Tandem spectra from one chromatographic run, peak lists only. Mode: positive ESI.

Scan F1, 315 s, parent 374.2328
MAJOR [> 15 %] | 374.2332
MINOR [≤ 15 %] | 70.0660,83.0498,86.0971,107.0859,109.0651,123.0808,163.0753,173.0964,174.1132,201.0912,225.0907,253.1220,255.1026,269.1179,315.1261,329.1411,357.1374

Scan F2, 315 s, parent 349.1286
MAJOR [> 15 %] | 119.0860,159.0812,173.0951,201.0911,215.1065,243.0999,257.1151,271.1024,275.1316,285.1140,289.1127,303.1258,317.1133,317.1499,331.0888,331.1250,331.1628,332.1511

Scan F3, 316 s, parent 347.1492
MAJOR [> 15 %] | 83.0500,93.0706,99.0447,119.0857,157.1006,185.0964,213.0910,227.1072,241.1219,255.1015,255.1378,269.1187,283.1337,287.1313,301.1451,329.1049,329.1416,330.1344

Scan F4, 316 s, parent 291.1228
MAJOR [> 15 %] | 119.0857,145.1015,157.1014,159.1167,171.1167,173.0960,175.1112,185.0960,189.0898,203.1064,213.0904,217.0835,217.1204,231.1025,245.1151,246.1119,273.1156,274.1082

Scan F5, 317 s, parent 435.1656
MAJOR [> 15 %] | 83.0499,86.0973,105.0705,107.0862,109.0652,119.0860,120.0812,151.0755,163.0758,195.1171,197.0965,227.1071,357.1401,389.1639,403.1478,417.1565,418.1440,435.1608

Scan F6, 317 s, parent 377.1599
MAJOR [> 15 %] | 109.0653,164.1075,199.1121,211.1120,215.1078,225.1282,227.1069,257.1184,271.0977,271.1332,285.1493,313.1433,317.1425,331.1194,331.1574,345.1439,359.1566,360.1443

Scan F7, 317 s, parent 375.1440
MAJOR [> 15 %] | 93.0704,95.0498,97.0655,105.0703,109.0654,135.0809,183.1171,211.1124,227.1053,241.0868,241.1225,255.1031,269.1189,283.1338,315.1268,329.1398,357.1352,358.1300

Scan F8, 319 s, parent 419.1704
MAJOR [> 15 %] | 69.0344,83.0499,99.0445,105.0702,109.0653,111.0444,133.0652,135.0807,159.0807,239.1055,253.0857,295.1335,299.1293,359.1162,373.1679,387.1532,401.1620,402.1539

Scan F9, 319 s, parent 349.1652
MAJOR [> 15 %] | 157.1014,173.0957,185.0962,199.1119,201.0909,215.1060,229.1198,243.1027,243.1391,257.1182,271.1043,285.1485,289.1141,303.1237,317.1123,331.1207,331.1602,332.1508

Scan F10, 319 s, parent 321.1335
MAJOR [> 15 %] | 145.1013,157.1015,159.0806,161.0963,173.0961,187.1119,201.0907,215.1061,229.1206,243.0988,257.1150,261.1169,275.1291,289.1167,289.1542,290.1390,303.1263,304.1212

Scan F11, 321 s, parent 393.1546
MAJOR [> 15 %] | 86.0971,120.0811,201.0913,213.0919,215.1056,227.1069,241.1224,255.1005,269.1173,287.1303,315.1237,329.1393,333.1382,347.1512,361.1355,362.1223,375.1473,393.1605

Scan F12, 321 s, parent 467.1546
MAJOR [> 15 %] | 69.0343,83.0498,84.0451,95.0499,97.0651,109.0653,116.0709,127.0395,163.0753,180.1024,199.1125,241.1192,243.1016,259.1301,269.1156,343.1184,361.1286,449.1878

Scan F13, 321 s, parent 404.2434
MAJOR [> 15 %] | 404.2470
MINOR [≤ 15 %] | 83.0502,93.0711,107.0868,109.0657,119.0864,121.0660,161.0970,201.0930,255.1040,327.1272,341.1417,345.1409,359.1549,373.1398,386.2344,387.1463,387.1913

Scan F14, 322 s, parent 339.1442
MAJOR [> 15 %] | 109.0653,121.0651,173.0960,189.0907,196.0967,201.0911,205.0849,215.1068,233.1158,234.1125,261.1111,262.1090,275.1293,280.1191,294.1352,308.1139,321.1367,322.1310

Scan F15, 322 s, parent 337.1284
MAJOR [> 15 %] | 81.0705,145.1011,173.0964,189.0914,203.1063,231.1008,245.0909,245.1183,259.0943,273.1136,277.1112,291.1244,292.1197,305.1108,305.1479,319.1207,320.1148,320.1503

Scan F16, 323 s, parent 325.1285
MAJOR [> 15 %] | 109.0652,119.0859,135.0804,145.1010,159.0801,161.0959,173.0963,177.0908,189.1247,191.1070,201.0912,205.0852,219.1010,247.0952,261.1108,279.1201,294.0974,307.1196

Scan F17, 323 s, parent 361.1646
MAJOR [> 15 %] | 81.0706,83.0501,95.0498,109.0652,133.1015,135.0804,157.1016,183.1168,227.1066,241.1202,255.1378,269.1181,301.1136,315.1253,315.1595,329.1466,343.1141,343.1601

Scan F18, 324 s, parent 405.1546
MAJOR [> 15 %] | 81.0706,83.0499,95.0497,109.0654,119.0859,123.0806,239.1070,253.1222,281.1176,299.1289,313.1447,341.1394,345.1363,359.1516,373.1343,374.1247,387.1431,405.1590

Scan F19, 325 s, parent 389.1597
MAJOR [> 15 %] | 69.0343,86.0971,93.0705,105.0704,131.0857,135.0805,199.1116,211.1122,215.1399,241.1227,255.1017,269.1175,283.1333,325.1432,343.1570,357.1412,371.1539,372.1462

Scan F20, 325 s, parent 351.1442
MAJOR [> 15 %] | 109.0653,157.1015,173.0963,185.0962,189.0909,201.0914,213.0911,231.1004,241.1221,245.1162,259.1337,273.1138,287.1291,291.1210,305.1398,319.1250,333.1364,334.1288

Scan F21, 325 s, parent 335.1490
MAJOR [> 15 %] | 145.1010,157.1012,159.1168,173.0961,185.0963,187.1117,201.0906,215.1057,229.1222,243.0994,243.1369,271.1331,275.1279,289.1447,303.1332,304.1191,317.1407,318.1352

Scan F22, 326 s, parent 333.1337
MAJOR [> 15 %] | 107.0860,109.0655,119.0859,145.1014,157.1011,171.1169,173.0963,185.0961,199.1121,213.0907,227.1051,241.1207,245.1188,269.1174,273.1157,287.1291,301.1177,315.1259

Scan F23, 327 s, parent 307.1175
MAJOR [> 15 %] | 145.1014,157.1013,159.0809,159.1172,173.0962,187.0751,187.1117,201.0905,215.1061,219.1004,229.0846,243.1006,247.0941,261.1105,262.1448,276.1237,289.1104,290.1393

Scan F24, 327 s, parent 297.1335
MAJOR [> 15 %] | 67.0551,81.0707,93.0705,95.0861,107.0860,109.0652,109.1017,111.0445,119.0857,149.0962,173.0960,177.0905,191.1066,209.1175,219.1007,233.1163,251.1264,265.1184

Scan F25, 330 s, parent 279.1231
MAJOR [> 15 %] | 55.0552,107.0860,113.0601,119.0858,121.1015,133.1012,145.1015,149.0235,159.0806,173.0962,187.1120,191.1063,201.0908,205.0846,219.0987,220.0967,233.1160,262.1083

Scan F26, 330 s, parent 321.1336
MAJOR [> 15 %] | 145.1015,159.0806,159.1173,161.0960,173.0961,182.0269,187.1118,201.0907,215.1069,229.1216,243.0993,257.1155,261.1159,275.1290,276.1250,289.1161,303.1265,304.1194

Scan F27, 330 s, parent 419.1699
MAJOR [> 15 %] | 83.0498,95.0498,107.0857,109.0652,114.0917,119.0861,173.0964,187.1118,217.0857,253.1226,281.1174,295.1322,359.1542,373.1273,387.1526,401.1651,402.1546,419.1752

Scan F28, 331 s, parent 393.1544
MAJOR [> 15 %] | 135.0806,157.1006,175.0749,213.0913,227.1062,241.1231,269.1175,287.1290,297.0850,315.1266,329.1401,333.1363,347.1505,357.1012,361.1358,375.1158,375.1577,393.1598

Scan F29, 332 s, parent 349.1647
MAJOR [> 15 %] | 157.1013,159.1167,199.1117,201.0903,215.1069,225.0917,229.0859,229.1213,243.0996,257.1153,285.1162,285.1445,289.1092,303.1239,303.1593,317.1487,331.1180,349.1692

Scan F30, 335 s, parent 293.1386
MAJOR [> 15 %] | 86.0971,119.0857,120.0811,138.0913,145.1012,159.0803,159.1171,161.0961,173.0963,187.1116,205.1218,215.1060,233.1146,247.1318,248.1286,262.1437,275.1288,276.1233

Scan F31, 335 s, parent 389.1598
MAJOR [> 15 %] | 70.0660,81.0341,86.0971,93.0704,95.0498,105.0699,107.0858,111.0445,123.0808,135.0807,151.0754,157.1016,165.0910,173.0967,213.0914,283.1333,297.1491,371.1531

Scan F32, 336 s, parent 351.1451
MAJOR [> 15 %] | 145.1009,189.0904,199.1120,203.1066,213.0905,227.1070,231.1008,245.1165,259.0959,259.1308,273.1124,287.1282,291.1259,305.1398,319.1266,333.1348,334.1292,351.1479

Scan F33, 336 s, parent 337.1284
MAJOR [> 15 %] | 109.0653,147.0805,157.1008,159.0806,161.0961,185.0958,187.1116,189.0911,203.1061,213.0907,217.0850,231.1012,273.1118,277.1097,291.1241,305.1483,319.1220,319.1528

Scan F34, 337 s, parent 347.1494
MAJOR [> 15 %] | 95.0859,107.0860,157.1010,159.0804,199.1113,201.0906,213.0916,213.1279,227.1063,241.1225,255.1364,269.1178,287.1290,301.1437,315.0979,315.1280,329.1401,347.1538

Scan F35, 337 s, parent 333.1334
MAJOR [> 15 %] | 81.0706,95.0862,105.0704,113.0600,119.0859,120.0578,133.1012,157.1020,185.0960,199.1120,227.1066,241.1212,269.1176,273.1166,287.1293,301.1177,315.1297,315.1561

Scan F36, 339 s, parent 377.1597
MAJOR [> 15 %] | 109.0653,206.1538,211.1118,215.1065,225.0912,227.1066,253.1226,271.1340,285.1134,299.1300,313.1431,317.1439,331.1550,332.1517,341.1396,345.1414,359.1527,360.1453

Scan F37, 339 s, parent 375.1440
MAJOR [> 15 %] | 81.0706,95.0863,109.0651,121.0650,135.0806,141.0914,147.0805,159.0808,173.0957,189.0915,255.1085,269.1183,283.1345,297.1138,311.1285,315.1269,329.1405,357.1307

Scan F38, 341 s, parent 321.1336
MAJOR [> 15 %] | 131.0860,145.1013,159.0806,159.1170,164.0705,173.0959,187.0755,187.1118,201.0911,201.1277,215.1064,229.1211,243.1004,261.1158,275.1288,289.1168,303.1251,303.1604

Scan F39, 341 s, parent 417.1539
MAJOR [> 15 %] | 81.0706,83.0498,91.0549,95.0498,99.0446,105.0704,107.0859,109.0654,111.0445,123.0808,125.0599,137.0602,185.0964,201.0917,255.1010,325.1451,357.1367,417.1574

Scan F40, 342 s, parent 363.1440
MAJOR [> 15 %] | 105.0703,157.1016,166.0862,173.0962,197.0960,201.0907,215.1065,229.1213,243.0997,243.1379,271.1339,285.1140,299.1304,303.1282,317.1395,331.1252,345.1370,346.1316

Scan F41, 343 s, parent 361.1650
MAJOR [> 15 %] | 93.0706,119.0857,145.1013,157.1014,199.1116,211.1121,213.0915,227.1071,241.1224,255.1004,255.1381,269.1165,301.1458,315.1243,315.1596,343.1168,343.1598,344.1544

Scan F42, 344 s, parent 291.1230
MAJOR [> 15 %] | 145.1013,157.1011,159.1169,171.1168,175.1122,185.0961,189.0904,203.1060,213.0912,217.1212,218.1174,231.0986,231.1386,245.1147,246.1120,259.1053,273.1164,274.1071

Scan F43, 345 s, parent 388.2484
MAJOR [> 15 %] | 388.2495
MINOR [≤ 15 %] | 83.0499,93.0705,95.0498,107.0859,109.0655,157.1015,185.0971,187.1123,189.0913,205.0864,211.1120,283.1344,293.1040,329.1413,343.1559,353.1187,371.1541

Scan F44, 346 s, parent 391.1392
MAJOR [> 15 %] | 83.0499,86.0971,95.0499,107.0859,109.0654,149.0236,211.1111,257.1164,285.1135,299.1291,313.1441,327.1632,331.1172,359.1587,373.1250,373.1682,374.1623,391.1403

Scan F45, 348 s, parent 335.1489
MAJOR [> 15 %] | 145.1014,157.1011,159.1169,173.0958,185.0963,187.1114,201.0903,201.1281,215.1065,229.0858,229.1216,243.1369,257.1183,271.1331,275.1303,289.1438,303.1325,317.1405

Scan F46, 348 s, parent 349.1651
MAJOR [> 15 %] | 119.0858,157.1011,171.1167,173.0958,187.1118,199.1114,201.0908,215.1066,229.1216,243.1008,243.1371,257.1163,271.0981,285.1494,289.1100,303.1242,303.1606,331.1562

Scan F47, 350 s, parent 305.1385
MAJOR [> 15 %] | 122.0604,157.1010,171.1168,173.0958,182.1178,185.0958,199.1120,203.1057,213.0906,217.1212,231.0985,241.1227,245.1189,259.1319,260.1299,273.1222,287.1297,288.1243

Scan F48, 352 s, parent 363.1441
MAJOR [> 15 %] | 69.0707,105.0704,119.0858,185.0959,187.1113,215.1076,229.1219,243.1013,257.0911,257.1186,271.1047,285.1130,303.1272,317.1396,331.1270,345.1317,345.1779,363.1487

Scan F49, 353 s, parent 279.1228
MAJOR [> 15 %] | 105.0703,119.0858,145.1012,149.0234,159.0805,159.1169,173.0962,187.1115,188.1063,191.1064,201.0909,215.1067,219.0999,233.1160,248.0914,261.1106,262.1443,279.1255

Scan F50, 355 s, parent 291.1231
MAJOR [> 15 %] | 86.0607,107.0860,143.0855,157.1013,159.1168,171.1164,185.0960,189.0903,203.1058,213.0906,217.1213,231.1024,231.1387,245.1157,259.1437,273.1112,273.1446,274.1082

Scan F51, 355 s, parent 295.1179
MAJOR [> 15 %] | 93.0705,107.0858,119.0859,133.1013,147.0804,161.0960,175.0754,175.1113,189.0911,203.1068,217.0860,231.1008,235.0941,249.1110,277.1036,277.1443,278.1400,295.1165

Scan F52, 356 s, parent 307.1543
MAJOR [> 15 %] | 59.0501,119.0858,133.1015,159.0801,173.0961,187.1117,201.0910,201.1271,215.1064,229.0847,247.0975,257.1297,261.1105,261.1471,262.1442,289.1125,289.1458,290.1395

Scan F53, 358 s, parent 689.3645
MAJOR [> 15 %] | 176.1070,601.3482,689.3651
MINOR [≤ 15 %] | 95.0499,177.1146,206.1175,234.1123,602.3515

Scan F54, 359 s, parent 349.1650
MAJOR [> 15 %] | 107.0859,157.1015,187.1119,201.0909,201.1279,203.1068,215.1071,229.0853,229.1216,243.0989,257.1163,271.0977,285.1493,289.1091,303.1232,303.1600,313.1427,331.1554

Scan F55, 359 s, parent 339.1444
MAJOR [> 15 %] | 121.0650,145.1012,159.0806,161.0964,173.0959,177.0909,201.0908,215.1068,219.1010,233.1170,247.0963,261.1115,275.1284,279.1236,307.1241,308.1135,321.1346,339.1485

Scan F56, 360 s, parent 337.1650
MAJOR [> 15 %] | 145.1010,173.0962,187.1122,189.0909,203.1068,213.0912,217.0854,231.1012,245.1155,259.0968,259.1315,273.1489,277.1085,291.1235,319.1185,319.1552,320.1136,337.1700

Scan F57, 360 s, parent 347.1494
MAJOR [> 15 %] | 105.0704,143.0853,157.1017,173.0960,199.1119,213.0911,213.1272,215.1060,227.1066,241.1219,255.1384,269.1179,273.1133,283.1334,287.1291,301.1441,329.1393,347.1524

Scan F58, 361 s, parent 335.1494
MAJOR [> 15 %] | 81.0705,143.0856,145.1009,157.1011,173.0966,187.1115,201.0910,215.1070,229.0851,229.1217,243.1370,257.1187,271.1328,275.1296,289.1445,303.1296,317.1401,335.1532

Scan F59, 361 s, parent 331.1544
MAJOR [> 15 %] | 69.0707,81.0706,105.0702,107.0859,157.1012,171.1160,197.0966,197.1323,199.1125,211.1120,225.1279,229.1214,243.1377,257.1171,271.1338,285.1485,299.1019,313.1437

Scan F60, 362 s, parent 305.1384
MAJOR [> 15 %] | 119.0857,145.1011,157.1014,171.1165,182.1179,185.0962,199.1117,213.1267,217.0856,217.1211,231.1008,231.1365,241.1225,245.1145,259.1326,273.1202,287.1279,287.1638

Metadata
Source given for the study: environmental samples
Study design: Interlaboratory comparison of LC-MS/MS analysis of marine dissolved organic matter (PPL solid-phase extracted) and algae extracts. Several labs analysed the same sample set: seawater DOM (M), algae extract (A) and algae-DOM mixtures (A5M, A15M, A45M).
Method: laboratory 12
Material: algae extract 15% in marine DOM
Extract: PPL solid-phase extraction
Project: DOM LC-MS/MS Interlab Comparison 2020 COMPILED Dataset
